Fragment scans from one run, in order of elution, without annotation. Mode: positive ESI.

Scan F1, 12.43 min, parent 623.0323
(287.9489 | 48),(289.9418 | 73),(290.9286 | 46),(291.9388 | 49),(331.9538 | 119),(351.9597 | 97),(353.9545 | 63),(373.9643 | 48),(391.9708 | 54),(393.9682 | 215),(395.9657 | 50),(413.9755 | 164),(415.9708 | 152),(455.9841 | 213),(457.9813 | 84),(475.9914 | 230),(477.9879 | 413),(478.9904 | 47),(540.0045 | 999),(541.0094 | 113),(558.0145 | 374),(623.0318 | 940)

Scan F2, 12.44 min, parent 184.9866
(97.9717 | 262),(98.9631 | 230),(113.9659 | 418),(114.9565 | 85),(115.9681 | 57),(115.9813 | 56),(116.9738 | 999),(117.9830 | 257),(118.9460 | 86),(118.9676 | 370),(119.9753 | 154),(126.9703 | 125),(127.9738 | 49),(131.9763 | 839),(132.9714 | 150),(133.9796 | 52),(134.9817 | 57),(136.9534 | 140),(148.9653 | 92),(149.9849 | 72),(154.9670 | 93),(159.9686 | 127)

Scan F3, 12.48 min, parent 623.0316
(269.9372 | 40),(287.9472 | 47),(289.9420 | 82),(329.9578 | 37),(331.9530 | 96),(351.9582 | 64),(353.9563 | 48),(393.9688 | 198),(395.9645 | 41),(413.9758 | 131),(415.9716 | 119),(455.9868 | 195),(457.9822 | 54),(475.9925 | 194),(477.9878 | 377),(478.9879 | 45),(540.0043 | 925),(541.0092 | 116),(558.0157 | 327),(559.0193 | 38),(623.0312 | 999)

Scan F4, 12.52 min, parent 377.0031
(113.9638 | 81),(115.9618 | 432),(116.9941 | 76),(131.9751 | 257),(133.9707 | 999),(151.9834 | 500),(152.9890 | 84),(202.1153 | 79),(203.0215 | 94),(205.9938 | 81),(254.1405 | 88),(266.9316 | 75),(268.9237 | 93),(270.9178 | 100),(296.8535 | 81),(314.8575 | 137),(316.9968 | 77),(331.9563 | 102),(335.1624 | 139),(352.1802 | 77),(355.2036 | 96),(371.9661 | 109)

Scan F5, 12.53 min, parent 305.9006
(149.9780 | 53),(172.8663 | 168),(173.8748 | 50),(178.8904 | 50),(187.9066 | 50),(190.8750 | 113),(192.8631 | 47),(197.8840 | 43),(200.8708 | 45),(208.8883 | 43),(215.8975 | 181),(218.8677 | 69),(221.9139 | 137),(224.8959 | 63),(225.9006 | 144),(226.8949 | 999),(246.8622 | 63),(251.9068 | 47),(254.8904 | 79),(258.8631 | 48),(282.8867 | 82),(297.8299 | 47)

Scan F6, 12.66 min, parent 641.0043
(159.9701 | 71),(248.9880 | 74),(266.9104 | 114),(271.9549 | 65),(344.9440 | 63),(465.8871 | 80),(478.6874 | 73),(486.8064 | 59),(518.0157 | 79),(526.9850 | 83),(534.6865 | 65),(539.9993 | 80),(551.3591 | 77),(556.0625 | 71),(557.3582 | 67),(582.0113 | 75),(595.8802 | 65),(602.0198 | 999),(602.1906 | 59),(603.0292 | 155),(622.0141 | 160),(626.7867 | 59)

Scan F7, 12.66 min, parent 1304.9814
(266.9129 | 39),(284.9197 | 54),(606.8307 | 33),(622.0325 | 245),(623.0504 | 43),(683.9495 | 140),(684.9602 | 56),(685.9667 | 55),(701.9623 | 999),(702.9642 | 141),(703.9611 | 488),(704.9413 | 40),(705.9980 | 72),(711.9612 | 84),(713.9520 | 32),(815.9669 | 33),(820.3816 | 37),(940.1790 | 34),(1013.6609 | 45),(1143.0156 | 35),(1197.6165 | 36),(1304.9844 | 206)

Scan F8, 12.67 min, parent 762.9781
(250.9354 | 134),(416.9781 | 80),(477.9996 | 104),(540.0095 | 257),(564.0300 | 77),(573.9271 | 76),(582.0134 | 98),(602.0203 | 401),(603.0302 | 92),(622.0242 | 267),(675.9547 | 88),(676.9608 | 87),(677.9645 | 720),(678.2211 | 76),(678.9650 | 101),(693.9761 | 150),(695.9740 | 999),(696.9602 | 119),(721.9501 | 325),(722.9545 | 97),(739.9628 | 362),(740.9728 | 107)

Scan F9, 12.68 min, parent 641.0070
(284.9225 | 95),(285.1996 | 64),(338.0094 | 61),(370.0077 | 60),(421.0666 | 59),(481.7494 | 63),(484.0439 | 61),(520.9001 | 56),(539.9722 | 63),(540.0286 | 55),(551.7336 | 68),(561.9964 | 80),(572.2120 | 70),(582.0383 | 75),(602.0268 | 999),(602.9973 | 83),(603.0279 | 121),(603.3963 | 58),(614.7641 | 56),(615.7892 | 61),(622.0108 | 149),(622.0390 | 157)

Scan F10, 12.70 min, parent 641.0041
(108.9193 | 38),(144.9962 | 47),(153.0182 | 39),(250.9401 | 43),(280.0556 | 38),(365.8385 | 42),(371.9719 | 39),(436.7571 | 37),(436.9553 | 42),(437.0190 | 37),(466.0055 | 43),(482.7154 | 37),(518.0145 | 48),(540.0109 | 66),(553.9391 | 38),(582.0227 | 175),(601.9469 | 46),(602.0237 | 999),(603.0302 | 74),(622.0542 | 57),(623.0547 | 39),(637.9937 | 88)

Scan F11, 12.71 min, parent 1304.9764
(622.0369 | 270),(623.0295 | 97),(681.9639 | 37),(683.9594 | 186),(684.9236 | 46),(684.9834 | 52),(685.9055 | 40),(685.9529 | 49),(701.9655 | 999),(702.9588 | 199),(703.9731 | 566),(704.9717 | 72),(711.9547 | 91),(739.9656 | 61),(791.2070 | 40),(892.6752 | 37),(928.1698 | 41),(932.8805 | 40),(946.9112 | 46),(973.5945 | 43),(1009.1868 | 48),(1304.9781 | 290)

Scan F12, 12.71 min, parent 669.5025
(536.6736 | 34),(540.0042 | 133),(557.9987 | 32),(582.0049 | 46),(602.0148 | 232),(603.0375 | 56),(622.0252 | 999),(623.0350 | 227),(624.0378 | 32),(649.0036 | 38),(649.4852 | 37)

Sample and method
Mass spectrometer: maXis
Study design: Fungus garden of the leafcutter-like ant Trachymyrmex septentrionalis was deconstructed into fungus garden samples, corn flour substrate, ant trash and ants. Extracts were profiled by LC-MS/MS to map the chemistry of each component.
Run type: blank
Method: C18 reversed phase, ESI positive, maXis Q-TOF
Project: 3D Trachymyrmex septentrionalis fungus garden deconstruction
